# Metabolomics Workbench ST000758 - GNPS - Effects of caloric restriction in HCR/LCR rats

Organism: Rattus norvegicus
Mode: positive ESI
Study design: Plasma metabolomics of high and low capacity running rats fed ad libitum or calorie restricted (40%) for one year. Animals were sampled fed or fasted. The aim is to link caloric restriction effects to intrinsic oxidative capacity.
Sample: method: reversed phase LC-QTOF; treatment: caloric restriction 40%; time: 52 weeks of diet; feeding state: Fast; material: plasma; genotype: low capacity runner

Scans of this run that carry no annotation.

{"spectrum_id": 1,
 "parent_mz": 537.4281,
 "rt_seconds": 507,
 "moz": [81.0697,95.0844,121.1016,147.0647,147.1170,151.0768,161.1291,243.2103,257.2314,281.0508,282.0479,299.2985,369.3511,537.4352],
 "abundance": [2.4,2.2,2.1,4.7,6.6,3.2,2.5,6.5,2.1,4.6,2.2,2.2,100.0,17.8]}

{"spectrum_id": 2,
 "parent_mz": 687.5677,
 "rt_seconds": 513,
 "moz": [135.1166,147.1182,161.1328,175.1497,189.1651,243.2114,301.2162,319.2255,369.3507,669.5567,670.6065,687.5699],
 "abundance": [2.1,2.4,3.2,2.2,1.9,2.7,5.0,20.3,90.3,5.5,1.9,100.0]}

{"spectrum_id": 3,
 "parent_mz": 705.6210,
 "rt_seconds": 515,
 "moz": [147.1165,161.1312,243.2104,301.2146,319.2258,335.2172,336.2256,337.2345,369.3497,370.3527,687.5693,688.5650],
 "abundance": [3.6,3.2,3.0,5.9,6.5,2.5,2.8,23.5,100.0,11.9,3.0,7.2]}

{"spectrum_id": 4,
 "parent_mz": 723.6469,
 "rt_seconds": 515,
 "moz": [135.1166,147.1169,161.1323,175.1481,243.2108,301.2155,302.2198,319.2257,320.2299,369.3511,370.3544,670.5577,688.5709,705.5942,706.5795],
 "abundance": [2.3,3.2,3.9,2.0,2.2,4.9,3.4,8.1,6.1,76.7,100.0,3.0,18.4,2.1,8.1]}

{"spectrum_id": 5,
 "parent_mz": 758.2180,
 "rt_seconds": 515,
 "moz": [147.0649,149.0442,184.0729,207.0314,221.0827,239.0957,281.0505,295.1039,299.0595,326.9688,341.0168,355.0697,359.0257,369.1198,369.3494,415.0340,429.0872,503.1041,755.7789,758.2175],
 "abundance": [1.0,0.7,1.7,0.8,2.7,0.5,14.6,0.9,3.5,1.2,6.3,5.5,1.5,0.5,1.0,5.5,8.9,15.2,0.8,100.0]}

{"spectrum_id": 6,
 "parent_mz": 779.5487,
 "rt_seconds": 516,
 "moz": [333.1759,351.1843,369.1898,369.3530,370.3441,370.3707,375.1769,473.3447,474.3309,478.3579,492.3462,505.3953,506.3857,702.5757,719.4843,744.5672,744.6273,761.6115,762.6021,762.6166,762.6439,779.5416],
 "abundance": [8.3,38.2,14.2,9.5,3.8,3.3,4.7,5.8,4.2,9.8,4.1,3.8,6.6,3.2,4.6,3.3,19.0,7.7,4.0,5.2,9.7,100.0]}

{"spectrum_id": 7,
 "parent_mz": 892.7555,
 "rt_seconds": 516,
 "moz": [277.2168,369.3499,477.3537,491.3593,491.3803,549.4885,563.4948,575.4638,577.5030,587.4590,589.4846,601.4712,603.5051,615.4938,733.5919,743.6047,839.7181,857.7121,857.7463,874.7204,875.6646,875.7069],
 "abundance": [11.5,17.0,9.8,15.9,11.7,14.1,100.0,69.9,19.3,14.6,33.3,41.2,13.3,79.2,87.0,9.6,29.5,91.3,18.1,18.8,13.3,19.8]}

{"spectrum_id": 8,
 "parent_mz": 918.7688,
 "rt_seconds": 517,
 "moz": [551.5024,575.4979,577.5084,577.5239,587.4641,589.4786,589.5120,601.4785,603.4973,613.4774,615.4951,621.4664,627.4610,645.4642,759.6053,769.6419,831.7170,851.7042,865.7098,869.7120,883.7322,901.7117],
 "abundance": [5.0,21.6,4.2,2.9,4.1,13.4,8.4,4.7,5.9,28.8,7.0,3.8,3.5,5.4,13.1,3.2,4.3,14.4,4.9,19.2,100.0,12.0]}

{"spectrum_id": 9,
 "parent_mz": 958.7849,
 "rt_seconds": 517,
 "moz": [277.2150,283.2051,337.2728,339.2910,577.5153,597.4822,619.4654,621.4828,623.4981,625.5068,643.4644,871.6879,905.7194,905.7537,923.7046,941.7431,955.6540],
 "abundance": [2.0,3.1,9.6,2.4,3.6,8.9,7.4,42.2,59.0,2.5,2.3,15.5,3.3,5.6,100.0,4.9,2.1]}

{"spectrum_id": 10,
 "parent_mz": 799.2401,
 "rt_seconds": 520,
 "moz": [59.0633,113.1317,119.0283,149.0233,150.0267,167.0329,184.0721,261.1497,262.1525,279.1581,280.1643,369.3493,370.3528,371.1547,391.2831,392.2867,408.3120,702.5358,782.5222,799.2448],
 "abundance": [8.7,1.2,0.7,10.2,1.7,3.5,3.8,1.5,0.8,3.6,1.8,2.9,0.7,1.1,32.9,27.8,0.8,0.7,1.1,100.0]}

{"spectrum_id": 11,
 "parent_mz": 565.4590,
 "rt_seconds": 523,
 "moz": [257.2261,369.3555],
 "abundance": [16.7,100.0]}

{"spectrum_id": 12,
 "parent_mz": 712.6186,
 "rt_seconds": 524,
 "moz": [135.1181,147.1164,161.1319,175.1476,243.2106,277.2162,287.2737,295.2271,343.2461,367.3382,369.3511,383.3654,645.5584,663.5687,677.5815,712.6106],
 "abundance": [2.3,3.5,3.9,2.3,2.0,3.8,2.1,10.4,2.5,5.1,100.0,68.4,9.3,11.6,41.9,73.6]}

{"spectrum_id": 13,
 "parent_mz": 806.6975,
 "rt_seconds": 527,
 "moz": [88.1125,100.1121,102.1282,184.0721,369.3480,375.1790,438.1854,479.3711,495.4455,505.4036,507.4039,533.4077,605.5496,631.5555,631.5695,789.6427,789.6824,804.1002,806.6912],
 "abundance": [0.8,0.5,21.1,1.5,1.1,1.6,0.6,2.4,0.7,1.0,1.6,1.5,1.0,0.9,0.6,1.3,0.6,1.3,100.0]}

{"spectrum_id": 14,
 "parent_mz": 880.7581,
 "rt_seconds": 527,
 "moz": [184.0715,200.2371,277.2140,313.2800,369.3531,465.3537,467.3686,479.3634,491.4038,507.3979,551.4991,561.4788,571.4656,589.4774,607.4998,617.5048,721.5908,827.6801,827.7126,827.7463,845.7115,880.7498],
 "abundance": [1.3,2.4,2.6,1.6,1.3,1.2,3.4,1.3,1.7,2.8,18.8,2.3,1.6,33.9,1.5,1.3,11.7,2.5,2.0,0.9,22.3,100.0]}

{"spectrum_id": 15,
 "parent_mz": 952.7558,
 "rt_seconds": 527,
 "moz": [313.2723,337.2727,461.3199,575.4986,577.5138,599.4960,601.5110,603.5270,605.4684,625.5126,631.4893,633.5117,637.4797,653.4731,655.4911,661.4757,679.4886,899.7081,917.7105,935.7005,935.7324,952.7499],
 "abundance": [1.3,1.1,1.2,32.5,1.9,2.9,6.2,1.5,1.6,2.1,2.3,1.0,3.8,1.8,2.2,5.9,4.1,4.7,14.5,1.5,4.0,100.0]}

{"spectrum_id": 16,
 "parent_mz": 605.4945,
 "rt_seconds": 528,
 "moz": [81.0750,135.1166,161.1379,293.2076,369.3518],
 "abundance": [9.7,6.3,3.4,58.4,100.0]}

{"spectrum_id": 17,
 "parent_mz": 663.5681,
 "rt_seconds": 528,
 "moz": [147.1183,161.1324,173.1294,219.2112,262.2534,263.2548,277.2154,287.2767,295.2261,367.3334,369.3502,393.3477,491.4542,495.2593,549.4701,551.3321,607.3839,627.6158,645.5548,645.6339,646.5425,663.5637],
 "abundance": [1.7,1.4,1.6,1.7,3.6,2.3,2.1,1.4,3.8,3.1,35.6,1.5,1.8,2.7,7.7,2.8,2.9,2.0,17.3,13.9,1.9,100.0]}

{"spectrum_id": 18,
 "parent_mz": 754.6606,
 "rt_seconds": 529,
 "moz": [59.0637,74.0980,175.1497,193.1973,259.2361,287.2838,291.2083,346.2795,358.2267,369.3496,383.3589,398.3712,401.3218,573.4512,659.5248,659.5632,677.5359,677.5727,701.5354,719.5541,737.6352,754.6592],
 "abundance": [0.8,6.2,1.8,0.7,1.1,0.9,1.1,0.7,1.0,24.6,1.8,0.8,1.1,1.0,3.4,2.7,1.4,1.4,1.8,4.8,1.8,100.0]}

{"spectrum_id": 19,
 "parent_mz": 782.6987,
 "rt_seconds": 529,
 "moz": [88.1141,102.1283,103.1312,184.0730,351.1883,369.3539,397.3773,483.3683,509.4169,607.5515,704.5485,780.1655,780.2030,782.6931],
 "abundance": [2.0,25.2,0.9,3.4,0.6,2.2,1.2,0.5,0.6,0.6,0.8,0.9,0.6,100.0]}

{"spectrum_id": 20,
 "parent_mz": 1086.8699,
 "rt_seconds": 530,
 "moz": [293.2102,311.2202,369.3495,391.2821,679.5615,696.5806,1086.8638],
 "abundance": [16.0,20.5,100.0,3.7,29.1,65.5,30.2]}

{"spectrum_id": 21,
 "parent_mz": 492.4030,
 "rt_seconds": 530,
 "moz": [102.1292,251.0506,307.1052,325.2098,363.1652,363.1814,397.0801,419.2285,475.2945,475.3863,492.4046],
 "abundance": [100.0,4.7,3.2,5.4,16.1,4.2,2.2,4.6,17.3,3.2,38.9]}

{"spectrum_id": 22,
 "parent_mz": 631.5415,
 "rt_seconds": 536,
 "moz": [135.1167,137.1307,147.1165,161.1309,175.1540,179.1757,201.1661,229.1944,233.2231,243.2128,257.2267,259.2406,263.1991,273.2609,287.2746,293.2090,367.3358,368.1586,369.3479,369.3890,631.5410],
 "abundance": [2.6,2.7,3.6,5.6,3.1,2.4,2.1,3.6,4.5,4.4,2.5,3.5,5.2,2.6,2.4,8.3,3.6,2.9,100.0,4.7,64.1]}

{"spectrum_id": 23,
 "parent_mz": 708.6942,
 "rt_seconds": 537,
 "moz": [59.0629,88.1141,264.2668,367.3347,368.3391,369.3397,370.3499,371.3587,381.3490,386.3479,387.3557,409.3277,411.3481,435.3410,575.4886,603.5295,632.6232,632.6461,672.6248,690.5983,706.4158,708.6910],
 "abundance": [10.8,0.7,0.8,2.6,7.4,5.8,1.4,0.7,1.3,0.9,0.8,5.1,2.6,1.6,2.8,3.5,3.0,1.4,2.4,1.2,1.0,100.0]}

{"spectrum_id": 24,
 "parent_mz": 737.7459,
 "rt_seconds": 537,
 "moz": [59.0632,88.1135,252.2618,264.2668,282.2755,301.2137,319.2271,320.2310,369.3512,370.3505,383.3652,384.3691,614.6191,632.6289,650.6415,684.5669,702.5752,720.5189,720.6097,735.3717,735.4520,737.7429],
 "abundance": [1.2,36.3,1.0,3.7,1.1,1.7,1.0,1.0,2.4,2.5,18.0,26.9,2.5,23.4,7.8,1.8,2.7,3.4,1.3,1.3,1.0,100.0]}

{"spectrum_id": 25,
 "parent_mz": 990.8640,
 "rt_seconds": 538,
 "moz": [88.1134,102.1276,391.2754,412.2622,577.5096,597.4745,599.5894,605.5518,632.6327,645.4543,650.6747,714.6071,891.7042,934.6950,955.6694,955.7552,955.7798,973.7350,973.7574,973.8022,987.6029,990.8528],
 "abundance": [1.4,4.6,1.2,0.8,0.8,0.6,0.9,1.9,2.2,0.9,0.9,0.7,3.9,0.5,0.5,5.3,1.9,0.8,0.5,0.8,0.6,100.0]}

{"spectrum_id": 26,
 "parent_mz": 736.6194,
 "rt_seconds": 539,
 "moz": [88.1121,147.1169,161.1328,247.2391,301.2146,319.2312,337.2332,369.3505,370.3484,383.3647,565.4536,676.5587,701.5797,701.6107,719.5112,719.5797,736.6140],
 "abundance": [3.6,2.4,2.5,2.6,4.9,2.6,3.6,14.3,2.1,100.0,2.4,2.6,7.3,2.3,22.6,7.1,98.2]}

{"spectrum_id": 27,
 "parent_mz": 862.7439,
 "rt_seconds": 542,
 "moz": [243.2121,261.2193,545.4566,549.4849,571.4677,573.4824,575.4922,588.4558,599.5032,809.6973,827.7055,845.7026,845.7390,862.7360],
 "abundance": [2.6,6.1,4.9,24.4,14.5,10.8,3.6,2.1,6.4,8.3,100.0,5.3,2.1,52.7]}

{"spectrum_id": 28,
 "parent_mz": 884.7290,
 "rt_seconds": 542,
 "moz": [275.1990,277.2156,573.4850,575.4995,577.5185,585.4496,587.4630,589.4814,599.5028,611.4638,613.4811,849.6953,867.7001,884.7197],
 "abundance": [2.7,9.0,14.3,14.9,2.4,4.7,16.2,19.5,2.4,32.7,8.4,3.6,100.0,83.2]}

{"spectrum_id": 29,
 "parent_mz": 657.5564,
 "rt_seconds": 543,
 "moz": [147.1149,175.1436,189.1652,243.2135,289.1913,289.2195,358.2551,367.3357,368.3394,369.3488,370.3561,383.3322,384.3162,384.3464,439.3634,440.3851,496.4362,592.3696,622.5413,622.5716,622.6135,657.5532],
 "abundance": [3.0,2.3,2.9,3.8,3.0,3.3,2.7,4.7,7.1,100.0,65.3,15.5,5.5,2.4,3.7,4.4,2.3,4.7,4.7,36.2,5.3,82.0]}

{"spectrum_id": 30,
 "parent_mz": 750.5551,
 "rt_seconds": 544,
 "moz": [88.1134,161.1321,243.2099,301.2156,319.2275,337.2332,369.3506,397.3810,697.5859,709.3738,715.5953,733.6104,750.5545],
 "abundance": [7.9,2.6,2.2,3.6,4.3,2.6,3.7,100.0,3.0,41.3,6.0,3.8,11.3]}

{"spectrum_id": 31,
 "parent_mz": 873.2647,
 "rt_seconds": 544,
 "moz": [59.0625,184.0704,277.2173,561.4883,562.4740,573.4592,575.4415,575.4612,576.5135,577.5034,599.4796,613.4749,614.5023,615.4961,709.5631,786.5825,786.6091,855.6757,855.7121,856.6979,856.7267,873.2631],
 "abundance": [4.8,11.5,10.1,9.3,6.4,5.1,5.1,3.9,3.4,11.6,3.5,17.5,8.4,7.1,3.8,4.5,6.8,6.3,33.8,19.9,17.3,100.0]}

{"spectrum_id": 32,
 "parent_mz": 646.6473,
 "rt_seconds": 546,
 "moz": [135.1191,136.1212,147.1163,161.1319,175.1484,219.2119,243.2082,248.2451,252.2685,258.2274,264.2686,277.2180,278.2177,282.2757,287.2691,367.3339,368.3343,369.3501,370.3539,628.6280,628.6656,646.6436],
 "abundance": [4.1,2.7,4.9,5.9,4.0,2.8,3.4,2.8,3.4,3.1,40.0,3.9,5.5,8.6,2.7,12.3,9.8,68.0,98.5,6.1,3.0,100.0]}

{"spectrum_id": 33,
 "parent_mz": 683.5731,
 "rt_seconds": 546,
 "moz": [161.1323,255.2116,297.2545,303.2354,317.2057,367.3358,368.3380,369.3480,370.3535,371.3552,372.3617,379.3286,381.3503,383.3636,385.3346,385.3542,386.3481,648.5553,648.5931,665.6143,666.5683,683.5684],
 "abundance": [3.5,3.0,4.5,6.9,2.8,41.9,57.1,8.7,17.0,10.6,2.7,4.6,36.7,10.7,3.5,3.4,13.0,4.6,25.4,3.3,2.8,100.0]}

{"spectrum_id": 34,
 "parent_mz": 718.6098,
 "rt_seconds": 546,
 "moz": [135.1174,147.1174,149.1335,161.1313,175.1462,201.1667,203.1768,215.1783,255.2079,257.2266,259.2443,285.2560,297.2549,301.2177,303.2287,369.3474,379.3315,381.3476,383.3659,683.5669,700.5980,701.5352],
 "abundance": [3.3,3.0,2.7,5.6,3.6,2.8,3.8,3.9,2.8,4.1,3.3,3.1,5.7,4.0,7.3,30.2,5.6,100.0,47.6,45.7,6.4,7.4]}

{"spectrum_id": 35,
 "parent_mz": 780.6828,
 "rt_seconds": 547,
 "moz": [59.0638,60.0820,102.1287,223.0473,369.3495,492.3465,493.3476,597.4726,659.5341,721.4916,745.6100,745.6351,762.6366,763.6272,780.6783],
 "abundance": [0.6,0.5,21.5,0.5,3.0,0.6,0.6,0.7,0.9,0.9,2.4,1.9,0.6,0.9,100.0]}

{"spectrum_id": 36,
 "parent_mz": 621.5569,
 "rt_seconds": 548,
 "moz": [81.0687,149.1314,165.0918,230.2436,231.2489,319.2589,333.2869,369.3491,547.5868,604.5994,621.5536],
 "abundance": [1.5,1.0,1.1,11.7,9.4,1.5,6.2,28.8,3.0,1.6,100.0]}

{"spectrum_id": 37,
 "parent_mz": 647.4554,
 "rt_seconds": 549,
 "moz": [147.1180,161.1320,203.1814,233.2260,261.1844,264.2664,265.2713,279.1943,279.2308,359.2927,367.3310,369.3504,370.3544,371.2939,439.3575,441.2919,591.3948,647.4548],
 "abundance": [2.6,3.6,2.0,1.9,2.0,4.3,2.0,12.0,7.7,3.3,5.3,92.2,3.8,2.3,2.1,2.4,1.9,100.0]}

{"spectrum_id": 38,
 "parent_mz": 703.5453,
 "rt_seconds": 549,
 "moz": [147.1164,161.1324,175.1480,184.0730,215.1796,243.2082,257.2262,303.2279,317.2098,318.2148,335.2065,367.3365,369.3485,370.3528,401.3201,686.5536,686.6028,703.5468],
 "abundance": [2.4,2.8,1.6,2.0,1.7,1.6,2.0,1.7,9.0,5.4,5.0,3.5,70.6,21.9,3.6,26.4,1.7,100.0]}

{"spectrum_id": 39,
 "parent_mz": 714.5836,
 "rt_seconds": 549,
 "moz": [161.1297,243.2067,245.2241,279.2320,311.2017,327.2178,344.2284,367.3318,368.3327,369.3495,370.3533,371.3590,401.3217,645.5615,647.5688,665.5676,679.5410,697.5854,714.5774],
 "abundance": [1.3,1.6,1.3,13.6,4.2,1.8,1.4,9.4,1.3,39.1,9.4,6.2,18.4,2.5,2.5,2.3,62.6,2.4,100.0]}

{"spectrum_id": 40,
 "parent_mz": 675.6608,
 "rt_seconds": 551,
 "moz": [360.3511,640.6238,658.6360,675.6573],
 "abundance": [31.2,100.0,2.6,15.0]}

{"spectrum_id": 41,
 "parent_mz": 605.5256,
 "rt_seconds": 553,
 "moz": [81.0717,123.1119,135.1169,149.1282,189.1612,205.1936,207.1390,215.1774,237.1882,243.2062,289.2107,303.2297,317.2472,329.2476,369.3551,371.2860,441.3038,465.3657,477.3701,493.3412,587.4461,605.5270],
 "abundance": [2.1,2.6,3.8,2.0,1.8,1.9,1.9,1.9,11.1,2.6,2.8,3.4,4.4,1.8,47.0,4.8,4.2,2.1,4.3,2.9,10.4,100.0]}

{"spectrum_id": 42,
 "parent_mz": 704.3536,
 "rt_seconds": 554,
 "moz": [175.1471,184.0762,215.1739,239.1819,245.2220,261.2566,287.2756,301.2137,303.2301,318.2108,319.2236,360.3546,361.3496,365.3210,367.3322,369.3477,370.3503,383.3289,385.3569,641.6280,669.5521,687.5662],
 "abundance": [3.2,2.5,4.1,3.1,3.9,3.7,3.8,12.1,7.2,3.2,25.5,6.2,5.9,13.2,2.7,100.0,10.7,51.6,2.8,27.7,14.9,44.7]}

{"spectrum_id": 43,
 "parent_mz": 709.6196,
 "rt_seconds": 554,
 "moz": [147.1162,148.1208,161.1326,162.1353,244.2139,245.2171,260.2454,303.2329,304.2361,305.2380,367.3347,368.3406,369.3491,370.3536,371.3580,372.3612,672.5752,674.5804,709.6179],
 "abundance": [3.3,2.2,4.0,2.7,2.6,2.1,2.2,3.2,5.4,4.3,2.8,4.9,40.6,98.8,100.0,38.8,3.2,63.4,32.8]}

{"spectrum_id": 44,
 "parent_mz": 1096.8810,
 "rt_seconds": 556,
 "moz": [303.2307,367.3345,369.3509,391.2827,671.5712,688.5974,706.6084,1096.8827],
 "abundance": [7.2,8.3,100.0,10.2,58.9,2.5,45.3,28.6]}

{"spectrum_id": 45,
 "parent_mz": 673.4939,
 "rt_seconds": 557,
 "moz": [135.1168,147.1164,148.1201,149.1322,161.1317,162.1353,175.1469,243.2091,244.2128,259.2396,303.2311,304.2339,305.2370,367.3332,368.3371,369.3493,370.3533,371.3565,638.6115],
 "abundance": [2.8,3.9,2.2,2.2,4.2,2.9,2.2,2.1,2.4,2.1,7.5,7.1,3.6,2.3,5.4,50.0,100.0,66.3,11.7]}

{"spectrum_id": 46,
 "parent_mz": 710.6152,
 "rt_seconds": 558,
 "moz": [305.2342,341.2065,342.2102,367.3364,368.3356,369.3490,370.3528,371.3565,372.3608,373.3673,383.3624,397.3688,409.3274,411.3444,437.3570,577.5165,605.5428,647.5739,674.6750,675.5858,692.6835,693.6126],
 "abundance": [6.0,18.1,8.4,11.9,4.8,100.0,57.6,69.7,52.0,15.9,36.4,5.5,11.8,21.7,10.0,7.5,12.8,11.4,4.6,55.5,42.3,4.0]}

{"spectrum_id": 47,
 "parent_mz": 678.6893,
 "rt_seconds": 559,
 "moz": [264.2683,282.2793,361.3532,362.3565,363.3576,369.3510,641.6269,642.6352,643.6333,660.6609,661.5480,661.6432],
 "abundance": [12.5,2.5,5.4,6.1,2.6,6.0,5.3,8.6,100.0,42.0,4.1,3.0]}

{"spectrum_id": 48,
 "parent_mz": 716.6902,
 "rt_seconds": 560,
 "moz": [59.0627,88.1124,147.1619,173.1346,184.0769,297.2655,319.2212,331.2198,367.3396,368.3330,369.3524,370.3515,370.3737,371.3550,381.3537,383.3625,395.3560,398.3841,681.5594,699.5548,716.6846],
 "abundance": [21.0,0.5,0.7,0.8,0.8,1.7,2.9,1.0,0.7,1.8,10.1,8.4,0.7,1.5,5.8,9.1,1.5,1.5,0.5,6.3,100.0]}

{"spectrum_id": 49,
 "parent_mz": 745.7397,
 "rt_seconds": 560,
 "moz": [59.0626,88.0781,88.1134,184.0763,383.3660,384.3669,687.5608,745.7381],
 "abundance": [9.9,2.6,85.7,2.2,7.2,5.7,5.9,100.0]}

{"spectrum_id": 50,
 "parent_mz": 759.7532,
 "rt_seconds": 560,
 "moz": [60.0837,60.0928,100.1146,102.1285,184.0719,185.0789,337.2432,699.5784,759.7534],
 "abundance": [2.2,2.6,2.4,100.0,77.1,8.5,4.3,2.5,98.0]}

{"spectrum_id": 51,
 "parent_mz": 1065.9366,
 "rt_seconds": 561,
 "moz": [149.0223,167.0339,261.1475,279.1585,360.3491,391.2826,392.2855,401.1919,408.3087,640.6240,658.6371,675.6644,687.5555,1048.8585,1065.9279],
 "abundance": [8.8,2.7,2.7,6.8,4.1,100.0,2.6,6.5,6.6,73.7,3.3,30.2,2.3,2.8,35.2]}

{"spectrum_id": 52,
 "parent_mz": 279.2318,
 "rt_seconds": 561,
 "moz": [67.0573,77.0389,81.0700,88.1140,95.0875,98.9761,116.9860,121.0275,149.0231,158.9968,159.0328,173.0534,177.0079,177.0427,201.0447,205.0840,219.0556,219.0907,237.0655,279.2350],
 "abundance": [3.7,2.0,4.6,3.1,4.7,100.0,8.3,3.0,39.6,60.7,36.4,2.4,20.9,10.8,32.7,3.3,14.0,7.5,2.0,15.4]}

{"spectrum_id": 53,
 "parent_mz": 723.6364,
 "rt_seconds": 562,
 "moz": [59.0630,339.2874,340.2911,360.3523,369.3518,370.3556,383.3688,384.3651,385.3761,386.3719,423.3818,424.3824,640.6257,687.6271,688.6262,706.6435,721.2950,723.6336],
 "abundance": [14.7,0.7,0.6,0.6,1.2,1.2,1.0,1.9,1.6,0.9,0.9,0.8,1.3,0.5,12.0,0.5,0.6,100.0]}

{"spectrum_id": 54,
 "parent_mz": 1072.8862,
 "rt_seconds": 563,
 "moz": [149.0230,279.2309,295.2236,296.2293,367.3342,369.3501,370.3517,371.3546,391.2835,647.5728,663.5604,664.5706,665.5714,681.5956,682.6047,971.8241,1037.8234,1072.8754],
 "abundance": [2.5,5.8,6.1,4.1,44.8,100.0,9.3,3.3,16.8,54.7,4.8,16.3,12.6,4.3,28.1,2.6,2.1,66.0]}

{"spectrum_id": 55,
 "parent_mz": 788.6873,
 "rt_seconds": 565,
 "moz": [102.1288,184.0727,491.4066,786.1558,788.6857],
 "abundance": [29.7,2.1,0.8,0.8,100.0]}

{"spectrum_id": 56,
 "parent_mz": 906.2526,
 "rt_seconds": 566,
 "moz": [221.0844,281.0498,295.1028,299.0601,341.0168,355.0699,415.0356,429.0862,503.0997,577.1165,577.5162,578.5128,587.4959,588.5031,592.5298,600.5078,606.4854,623.4985,870.7552,871.7537,889.7420,906.2537],
 "abundance": [2.9,3.7,1.1,1.3,3.7,10.2,1.2,14.2,1.1,1.1,1.6,1.3,1.1,1.2,1.8,1.3,1.2,1.1,13.1,3.9,1.2,100.0]}

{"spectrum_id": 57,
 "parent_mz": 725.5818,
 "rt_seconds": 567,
 "moz": [59.0636,88.1135,161.1348,310.2450,325.2127,343.2224,357.1499,370.3561,383.3602,397.3823,398.3750,690.6384,707.7040,725.5758],
 "abundance": [3.5,0.9,0.6,0.5,1.6,3.7,2.2,2.5,1.1,0.9,0.7,1.1,2.7,100.0]}

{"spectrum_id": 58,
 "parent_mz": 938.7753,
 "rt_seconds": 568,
 "moz": [267.2118,277.2165,291.2106,309.2219,575.4972,577.5129,601.5142,603.5312,617.5060,621.4791,627.5279,637.4715,637.4957,639.4917,641.5065,647.5024,665.5060,903.7352,903.7992,920.7579,921.7414,938.7687],
 "abundance": [1.3,2.8,1.5,3.5,3.3,41.2,2.6,5.8,6.4,3.2,3.7,2.9,1.5,8.6,2.3,5.2,8.2,31.0,2.1,1.9,49.1,100.0]}

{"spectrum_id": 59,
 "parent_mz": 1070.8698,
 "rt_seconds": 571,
 "moz": [277.2163,295.2266,369.3504,663.5679,680.5944,1070.8685],
 "abundance": [7.3,40.4,59.1,100.0,12.4,25.1]}

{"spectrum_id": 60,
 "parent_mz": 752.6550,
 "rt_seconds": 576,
 "moz": [88.1136,199.0750,241.0857,255.1369,297.1483,353.2101,511.3752,567.4379,623.5000,679.5640,735.6229,750.2682],
 "abundance": [100.0,6.0,17.5,5.7,22.7,24.9,13.2,30.0,88.1,41.4,4.7,3.1]}
